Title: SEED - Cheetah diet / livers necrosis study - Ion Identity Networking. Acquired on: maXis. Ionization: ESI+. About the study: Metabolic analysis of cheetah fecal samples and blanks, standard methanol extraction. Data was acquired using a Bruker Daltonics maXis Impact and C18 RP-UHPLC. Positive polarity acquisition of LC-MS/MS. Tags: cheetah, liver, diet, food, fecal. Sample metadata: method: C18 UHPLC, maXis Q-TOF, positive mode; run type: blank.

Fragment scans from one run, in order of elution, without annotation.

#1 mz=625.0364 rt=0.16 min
623.0327 / 183,
622.0291 / 1000,
558.0164 / 43,
540.0058 / 123,
477.9905 / 48

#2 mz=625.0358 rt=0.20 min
623.0321 / 180,
622.0289 / 1000,
540.0062 / 125,
477.9894 / 47

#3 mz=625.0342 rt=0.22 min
623.0311 / 176,
622.0284 / 1000,
540.0056 / 124,
477.9901 / 47

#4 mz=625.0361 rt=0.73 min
623.0319 / 192,
622.0284 / 1000,
540.0074 / 105

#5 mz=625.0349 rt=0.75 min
623.0319 / 186,
622.0286 / 1000,
540.0057 / 122,
477.9892 / 50

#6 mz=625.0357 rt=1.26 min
623.0324 / 171,
622.0287 / 1000,
558.0159 / 41,
540.0052 / 117,
477.9897 / 46

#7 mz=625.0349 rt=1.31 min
623.0320 / 188,
622.0293 / 1000,
540.0067 / 117,
477.9905 / 44

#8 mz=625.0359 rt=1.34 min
623.0319 / 193,
622.0290 / 1000,
558.0161 / 41,
540.0074 / 117,
477.9898 / 46

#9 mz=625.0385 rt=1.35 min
623.0330 / 184,
622.0290 / 1000,
558.0156 / 44,
540.0067 / 120,
477.9896 / 48

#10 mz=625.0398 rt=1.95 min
623.0314 / 186,
622.0286 / 1000,
540.0066 / 116,
477.9894 / 42

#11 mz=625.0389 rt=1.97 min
623.0320 / 179,
622.0289 / 1000,
558.0189 / 43,
540.0071 / 113,
477.9901 / 43

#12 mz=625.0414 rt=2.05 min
623.0314 / 188,
622.0291 / 1000,
558.0180 / 41,
540.0065 / 118,
477.9890 / 45

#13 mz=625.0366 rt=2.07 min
623.0316 / 186,
622.0287 / 1000,
558.0183 / 41,
540.0066 / 114,
477.9900 / 44

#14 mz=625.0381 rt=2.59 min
623.0319 / 188,
622.0285 / 1000,
558.0176 / 44,
540.0057 / 123,
477.9905 / 47

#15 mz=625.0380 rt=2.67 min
623.0323 / 177,
622.0286 / 1000,
540.0064 / 113

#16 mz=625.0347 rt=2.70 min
623.0323 / 182,
622.0292 / 1000,
558.0168 / 40,
540.0053 / 110

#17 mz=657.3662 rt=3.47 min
657.3678 / 1000

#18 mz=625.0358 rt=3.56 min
623.0322 / 196,
622.0289 / 1000,
540.0087 / 115,
477.9893 / 45

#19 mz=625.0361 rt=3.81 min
623.0308 / 181,
622.0283 / 1000,
540.0062 / 118

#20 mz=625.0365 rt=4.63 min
623.0323 / 185,
622.0290 / 1000,
540.0062 / 107,
477.9907 / 42

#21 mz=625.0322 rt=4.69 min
623.0319 / 186,
622.0285 / 1000,
540.0062 / 114,
477.9903 / 43

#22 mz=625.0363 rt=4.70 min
623.0320 / 202,
622.0282 / 1000,
558.0182 / 40,
540.0062 / 133,
477.9905 / 57

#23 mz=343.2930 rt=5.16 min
241.2333 / 118,
240.2330 / 1000,
183.1753 / 104

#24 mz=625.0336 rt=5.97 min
623.0321 / 156,
622.0286 / 1000,
540.0063 / 114,
477.9885 / 46

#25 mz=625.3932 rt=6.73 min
623.0308 / 251,
622.0295 / 1000,
540.0057 / 120,
477.9908 / 53

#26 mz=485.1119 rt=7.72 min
485.1133 / 1000,
223.0645 / 72

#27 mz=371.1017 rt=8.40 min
368.4280 / 85,
355.0714 / 256,
324.3265 / 77,
303.0148 / 94,
301.0686 / 65,
299.0615 / 350,
287.0083 / 133,
286.0111 / 269,
285.0096 / 1000,
283.2603 / 66,
281.0504 / 212,
269.9751 / 90,
268.9879 / 181,
267.9987 / 119,
266.9987 / 776,
149.0466 / 116,
97.0491 / 77,
73.0478 / 272

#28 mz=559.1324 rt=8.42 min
559.1321 / 1000,
358.0660 / 23,
357.0720 / 69,
356.0738 / 27,
355.0664 / 14,
301.0559 / 46,
300.0661 / 18,
299.0590 / 36,
287.0079 / 32,
285.0130 / 24,
281.0511 / 22,
267.9964 / 12,
267.0005 / 15,
227.0392 / 24,
226.0426 / 16,
225.0539 / 50,
223.0636 / 44,
207.0351 / 14

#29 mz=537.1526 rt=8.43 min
371.1014 / 165,
357.0727 / 192,
356.0702 / 431,
355.0723 / 1000,
301.0613 / 104,
300.0641 / 160,
299.0613 / 478,
287.0037 / 154,
286.0108 / 151,
285.0099 / 937,
281.0545 / 210,
267.0003 / 403,
226.0444 / 145,
225.0434 / 622,
224.0633 / 115,
223.0636 / 883,
207.0348 / 230,
73.0471 / 210

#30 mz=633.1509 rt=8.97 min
633.1505 / 1000,
373.0997 / 19,
371.1038 / 15,
361.0280 / 19,
358.0697 / 15,
357.0686 / 89,
356.0673 / 51,
355.0693 / 37,
301.0606 / 27,
300.0664 / 14,
299.0647 / 26,
287.0075 / 25,
286.0151 / 16,
285.0128 / 18,
281.0516 / 18,
268.9984 / 15,
225.0601 / 35,
223.0630 / 46

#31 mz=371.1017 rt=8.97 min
369.4380 / 98,
368.4243 / 232,
355.0698 / 100,
313.2959 / 83,
299.0635 / 458,
287.0085 / 168,
286.0107 / 249,
285.0097 / 1000,
283.0324 / 83,
281.0498 / 209,
268.9806 / 335,
267.9995 / 197,
266.9976 / 660,
265.0215 / 86,
225.0414 / 70,
167.0548 / 101,
149.0466 / 106,
73.0461 / 178

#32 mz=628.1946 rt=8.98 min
429.0891 / 159,
372.1003 / 95,
371.1015 / 208,
359.0279 / 271,
357.0686 / 242,
356.0714 / 425,
355.0702 / 1000,
341.0181 / 162,
300.0614 / 141,
299.0627 / 447,
286.0099 / 117,
285.0108 / 357,
281.0502 / 204,
267.0001 / 208,
225.0445 / 178,
224.0655 / 126,
223.0647 / 667,
207.0330 / 90

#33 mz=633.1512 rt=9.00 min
633.1501 / 1000,
358.0683 / 24,
357.0696 / 92,
356.0717 / 29,
355.0710 / 53,
301.0591 / 25,
300.0586 / 27,
299.0611 / 26,
287.0108 / 26,
286.0107 / 16,
285.0108 / 28,
283.2644 / 18,
283.0495 / 20,
266.9965 / 17,
227.0407 / 23,
225.0590 / 38,
224.0631 / 25,
223.0639 / 33

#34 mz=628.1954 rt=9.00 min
371.1013 / 223,
360.0298 / 102,
359.0256 / 213,
358.0673 / 84,
357.0699 / 193,
356.0711 / 371,
355.0690 / 1000,
341.0183 / 129,
301.0623 / 104,
300.0618 / 117,
299.0630 / 417,
286.0081 / 117,
285.0103 / 408,
281.0518 / 158,
267.0002 / 150,
225.0433 / 186,
224.0635 / 147,
223.0635 / 488

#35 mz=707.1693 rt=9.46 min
707.1684 / 1000,
431.0876 / 19,
373.0968 / 20,
360.0306 / 18,
359.0264 / 24,
358.0670 / 16,
357.0684 / 70,
356.0699 / 21,
355.0695 / 56,
343.0186 / 17,
300.0598 / 19,
299.0639 / 30,
287.0081 / 13,
285.0072 / 19,
225.0599 / 22,
224.0665 / 17,
223.0650 / 28,
73.0475 / 14

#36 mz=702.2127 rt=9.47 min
429.0883 / 144,
372.1022 / 85,
371.1005 / 257,
360.0284 / 111,
359.0292 / 438,
357.0691 / 211,
356.0712 / 372,
355.0697 / 1000,
341.0170 / 161,
300.0632 / 124,
299.0616 / 457,
297.0822 / 96,
285.0106 / 256,
281.0511 / 188,
225.0426 / 158,
224.0644 / 96,
223.0637 / 473,
149.0431 / 106

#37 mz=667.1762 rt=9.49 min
429.0887 / 255,
361.0263 / 175,
360.0297 / 390,
359.0280 / 1000,
356.0706 / 150,
355.0705 / 277,
343.0117 / 164,
341.0176 / 608,
311.2964 / 206,
299.0617 / 183,
285.0098 / 264,
239.0949 / 249,
225.0408 / 261,
221.0845 / 165,
167.0541 / 234,
149.0448 / 270,
147.0661 / 174,
73.0477 / 162

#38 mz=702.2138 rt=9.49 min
430.0852 / 116,
429.0875 / 213,
371.1031 / 250,
361.0292 / 110,
360.0280 / 152,
359.0273 / 385,
357.0701 / 190,
356.0718 / 261,
355.0703 / 1000,
341.0178 / 243,
299.0614 / 583,
286.0102 / 137,
285.0086 / 248,
281.0497 / 247,
266.9993 / 179,
225.0465 / 199,
223.0637 / 429,
149.0458 / 115

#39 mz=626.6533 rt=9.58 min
625.0380 / 81,
624.0356 / 766,
623.0334 / 1000,
622.0312 / 58,
560.0195 / 60,
559.0139 / 43,
542.0082 / 65,
541.0138 / 154,
478.9916 / 55,
190.9009 / 51

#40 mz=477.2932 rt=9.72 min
366.1787 / 61,
365.1654 / 441,
363.1650 / 69,
327.1171 / 134,
311.1166 / 53,
310.1078 / 175,
309.1060 / 674,
307.1063 / 89,
254.0444 / 153,
253.0423 / 1000,
251.0479 / 96,
140.9069 / 51,
82.9471 / 56

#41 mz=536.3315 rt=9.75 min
499.2780 / 165,
421.2234 / 120,
408.7868 / 75,
383.1799 / 86,
371.1012 / 75,
366.1742 / 152,
365.1679 / 855,
355.0667 / 73,
319.7983 / 85,
310.1131 / 75,
309.1052 / 637,
307.1127 / 73,
299.3004 / 142,
283.2814 / 177,
282.2788 / 1000,
281.2970 / 289,
256.2617 / 85,
253.0456 / 385

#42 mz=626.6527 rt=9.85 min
625.0384 / 117,
624.0335 / 792,
623.0325 / 1000,
559.0298 / 58,
542.0124 / 72,
541.0065 / 86,
540.0118 / 47,
478.9943 / 41,
477.9924 / 53,
476.9909 / 48,
393.9726 / 48,
190.9035 / 99

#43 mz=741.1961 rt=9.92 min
416.0357 / 124,
415.0353 / 331,
360.0292 / 170,
359.0292 / 480,
355.0699 / 238,
344.9764 / 154,
341.0173 / 266,
301.0587 / 121,
300.0631 / 267,
299.0617 / 1000,
282.0515 / 119,
281.0514 / 529,
239.0944 / 297,
225.0428 / 212,
221.0848 / 181,
167.0557 / 254,
149.0448 / 372,
147.0659 / 179

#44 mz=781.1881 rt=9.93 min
781.1879 / 1000,
431.0847 / 26,
429.0872 / 21,
373.0999 / 42,
372.0998 / 19,
371.1014 / 23,
360.0313 / 25,
359.0293 / 42,
357.0688 / 101,
356.0707 / 71,
355.0713 / 91,
301.0603 / 22,
300.0619 / 20,
299.0631 / 52,
287.0082 / 21,
285.0100 / 27,
281.0509 / 26,
223.0654 / 38

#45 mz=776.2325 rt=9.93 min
430.0880 / 109,
429.0876 / 243,
372.1005 / 136,
371.1012 / 294,
361.0284 / 92,
360.0299 / 119,
359.0289 / 336,
357.0692 / 213,
356.0717 / 341,
355.0705 / 1000,
341.0190 / 195,
300.0621 / 107,
299.0630 / 373,
297.0811 / 96,
285.0109 / 183,
281.0518 / 200,
266.9983 / 96,
223.0635 / 340

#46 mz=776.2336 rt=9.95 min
429.0882 / 214,
373.0972 / 111,
372.1000 / 95,
371.1010 / 294,
360.0291 / 122,
359.0292 / 302,
357.0682 / 190,
356.0728 / 410,
355.0703 / 1000,
341.0181 / 182,
300.0645 / 137,
299.0615 / 438,
297.0816 / 110,
285.0105 / 226,
281.0508 / 173,
225.0478 / 134,
223.0638 / 322,
149.0452 / 125

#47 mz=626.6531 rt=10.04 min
625.0364 / 132,
624.0337 / 839,
623.0305 / 1000,
559.0083 / 42,
541.0079 / 157,
478.9979 / 51,
477.9973 / 42,
476.9970 / 62,
456.9949 / 54,
190.9021 / 80

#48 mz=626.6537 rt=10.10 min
625.0281 / 107,
624.0341 / 823,
623.0335 / 1000,
559.0170 / 40,
542.0156 / 57,
541.0096 / 129,
540.0018 / 58,
477.9863 / 62,
394.9728 / 47,
393.9688 / 48,
355.0680 / 44,
331.9568 / 54

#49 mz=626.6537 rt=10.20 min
625.0344 / 84,
624.0351 / 771,
623.0313 / 1000,
622.0245 / 65,
559.0240 / 70,
542.0138 / 74,
541.0115 / 157,
540.0105 / 70,
478.9877 / 71,
477.9875 / 66,
476.9926 / 49,
415.9759 / 43,
334.9419 / 42,
190.8997 / 70

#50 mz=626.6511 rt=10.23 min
625.0386 / 98,
624.0335 / 889,
623.0334 / 1000,
622.0259 / 46,
542.0063 / 57,
541.0039 / 164,
478.9958 / 42,
477.9985 / 55,
456.9920 / 46,
393.9740 / 42,
355.0709 / 46,
190.9011 / 78

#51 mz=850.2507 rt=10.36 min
445.1180 / 158,
431.0927 / 66,
430.0893 / 83,
429.0879 / 249,
373.0950 / 116,
372.1022 / 138,
371.1008 / 335,
359.0294 / 295,
357.0670 / 211,
356.0707 / 305,
355.0702 / 1000,
341.0221 / 128,
300.0615 / 78,
299.0615 / 278,
297.0816 / 98,
285.0110 / 174,
281.0497 / 126,
223.0630 / 173

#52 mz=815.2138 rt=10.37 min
416.0398 / 88,
415.0337 / 196,
359.0298 / 189,
357.0693 / 202,
356.0697 / 358,
355.0707 / 1000,
344.9761 / 83,
341.0193 / 122,
300.0598 / 123,
299.0616 / 571,
285.0112 / 191,
281.0508 / 268,
240.0974 / 109,
239.0958 / 321,
225.0448 / 109,
221.0855 / 230,
167.0547 / 133,
149.0455 / 245

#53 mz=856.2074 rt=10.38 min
856.2102 / 1000,
431.0860 / 60,
430.0901 / 57,
373.0979 / 76,
361.0274 / 62,
360.0264 / 70,
359.0632 / 62,
359.0305 / 87,
358.0710 / 123,
357.0672 / 230,
356.0703 / 170,
355.0709 / 210,
342.0193 / 56,
300.0667 / 55,
299.0632 / 92,
285.0109 / 46,
224.0660 / 49,
223.0650 / 75

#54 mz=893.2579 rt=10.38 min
430.0888 / 105,
429.0887 / 212,
415.0384 / 92,
373.0861 / 95,
372.1019 / 123,
371.1006 / 328,
359.0275 / 269,
357.0663 / 215,
356.0702 / 321,
355.0702 / 1000,
341.0191 / 120,
299.0627 / 281,
297.0829 / 102,
285.0115 / 115,
281.0509 / 156,
239.0941 / 80,
223.0655 / 177,
149.0440 / 102

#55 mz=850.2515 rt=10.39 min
445.1202 / 119,
430.0917 / 79,
429.0901 / 214,
373.0913 / 73,
372.1045 / 98,
371.1006 / 330,
359.0303 / 242,
357.0687 / 207,
356.0709 / 330,
355.0702 / 1000,
341.0190 / 125,
300.0616 / 75,
299.0621 / 307,
297.0825 / 109,
285.0110 / 176,
281.0503 / 122,
223.0644 / 192,
149.0440 / 70

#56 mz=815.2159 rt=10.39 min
429.0887 / 69,
415.0385 / 167,
359.0304 / 205,
357.0679 / 196,
356.0697 / 274,
355.0692 / 1000,
341.0200 / 115,
300.0598 / 95,
299.0616 / 451,
285.0119 / 183,
281.0510 / 197,
267.0000 / 97,
239.0941 / 249,
225.0417 / 163,
221.0846 / 246,
167.0550 / 141,
149.0450 / 176,
147.0665 / 115

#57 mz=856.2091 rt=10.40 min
856.2067 / 1000,
431.0846 / 87,
373.1017 / 76,
372.1024 / 120,
371.1015 / 63,
361.0257 / 127,
359.0258 / 81,
358.0701 / 103,
357.0682 / 289,
356.0714 / 142,
355.0706 / 270,
343.0111 / 66,
341.0160 / 69,
300.0632 / 76,
299.0620 / 119,
286.0093 / 63,
285.0131 / 63,
223.0598 / 91

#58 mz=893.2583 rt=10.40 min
429.0869 / 262,
415.0340 / 92,
372.1011 / 111,
371.1031 / 202,
360.0274 / 138,
359.0286 / 278,
357.0688 / 267,
356.0714 / 297,
355.0692 / 1000,
341.0162 / 136,
300.0600 / 88,
299.0624 / 269,
297.0815 / 90,
285.0086 / 124,
281.0525 / 164,
239.0950 / 128,
223.0645 / 211,
149.0454 / 119

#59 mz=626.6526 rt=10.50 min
625.0356 / 48,
624.0344 / 722,
623.0316 / 1000,
542.0162 / 66,
541.0068 / 201,
513.2610 / 47,
415.9703 / 43,
190.9022 / 42

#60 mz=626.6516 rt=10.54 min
625.0353 / 100,
624.0329 / 687,
623.0312 / 1000,
622.0320 / 52,
559.0231 / 48,
542.0059 / 86,
541.0098 / 176,
540.0098 / 43,
513.2563 / 62,
477.9904 / 62,
456.9933 / 53,
416.9796 / 50,
190.9014 / 47

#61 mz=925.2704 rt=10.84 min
922.0128 / 93,
445.1227 / 162,
431.0874 / 102,
430.0890 / 167,
429.0894 / 367,
373.0972 / 104,
372.1032 / 177,
371.1005 / 425,
360.0291 / 80,
359.0277 / 248,
357.0688 / 229,
356.0702 / 304,
355.0704 / 1000,
341.0196 / 122,
299.0620 / 294,
285.0119 / 103,
281.0511 / 141,
223.0632 / 134

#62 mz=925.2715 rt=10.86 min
922.0052 / 119,
445.1209 / 149,
431.0873 / 98,
430.0901 / 140,
429.0898 / 330,
373.0944 / 130,
372.1013 / 176,
371.1018 / 487,
360.0315 / 108,
359.0303 / 263,
357.0686 / 251,
356.0709 / 394,
355.0703 / 1000,
341.0181 / 177,
299.0620 / 225,
297.0847 / 88,
281.0499 / 104,
223.0634 / 203

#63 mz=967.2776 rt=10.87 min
445.1224 / 211,
431.0844 / 155,
430.0898 / 343,
429.0891 / 788,
373.0941 / 131,
371.1019 / 605,
360.0241 / 159,
359.0301 / 563,
357.0666 / 292,
356.0707 / 364,
355.0718 / 1000,
341.0203 / 229,
299.0636 / 247,
285.0064 / 142,
281.0514 / 152,
239.0940 / 197,
223.0625 / 221,
221.0834 / 133

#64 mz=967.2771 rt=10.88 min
445.1175 / 103,
431.0850 / 127,
430.0901 / 188,
429.0886 / 488,
415.0345 / 91,
371.1019 / 289,
360.0299 / 118,
359.0302 / 337,
357.0692 / 196,
356.0679 / 345,
355.0694 / 1000,
341.0179 / 206,
299.0611 / 192,
285.0102 / 131,
281.0508 / 113,
239.0926 / 103,
223.0641 / 136,
221.0844 / 110

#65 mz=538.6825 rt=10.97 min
471.7983 / 92,
454.7846 / 44,
453.7758 / 88,
426.7955 / 158,
408.7887 / 177,
381.7971 / 170,
363.7896 / 121,
355.0719 / 107,
336.8011 / 150,
319.7973 / 68,
318.7958 / 210,
299.3048 / 174,
283.2814 / 366,
282.2802 / 1000,
281.2958 / 122,
256.2684 / 60,
225.0463 / 45,
223.0705 / 48

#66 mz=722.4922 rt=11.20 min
686.4404 / 264,
685.4357 / 1000,
664.4545 / 103,
663.4501 / 233,
608.3960 / 132,
607.3930 / 356,
552.3342 / 96,
551.3291 / 324,
496.2684 / 121,
495.2686 / 318,
439.2047 / 45

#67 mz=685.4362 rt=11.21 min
685.4355 / 1000,
685.2478 / 7

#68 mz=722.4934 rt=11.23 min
686.4394 / 277,
685.4362 / 1000,
664.4551 / 110,
663.4534 / 226,
608.3915 / 155,
607.3910 / 334,
552.3337 / 140,
551.3283 / 379,
496.2738 / 118,
495.2677 / 339,
439.2048 / 73

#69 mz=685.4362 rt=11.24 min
685.4367 / 1000

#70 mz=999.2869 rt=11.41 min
445.1187 / 287,
430.0908 / 174,
429.0889 / 488,
373.0951 / 146,
372.1016 / 249,
371.1007 / 475,
361.0291 / 169,
360.0283 / 114,
359.0294 / 380,
357.0673 / 264,
356.0709 / 269,
355.0713 / 1000,
341.0221 / 225,
300.0643 / 180,
299.0644 / 238,
285.0059 / 163,
281.0524 / 181,
223.0640 / 243

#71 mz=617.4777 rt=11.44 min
615.5784 / 47,
561.5214 / 41,
560.5184 / 441,
559.5173 / 1000,
558.0168 / 119,
540.0046 / 354,
477.9919 / 125,
475.9987 / 95,
455.9867 / 89,
415.9720 / 62,
413.9776 / 66,
393.9700 / 80,
351.9604 / 59,
333.9564 / 41,
331.9492 / 51,
223.0649 / 44

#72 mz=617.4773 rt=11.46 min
615.5823 / 48,
561.5251 / 69,
560.5193 / 338,
559.5173 / 1000,
558.0217 / 137,
540.0056 / 348,
477.9924 / 141,
475.9925 / 91,
457.9791 / 41,
455.9875 / 62,
415.9719 / 54,
393.9750 / 83,
289.9436 / 49
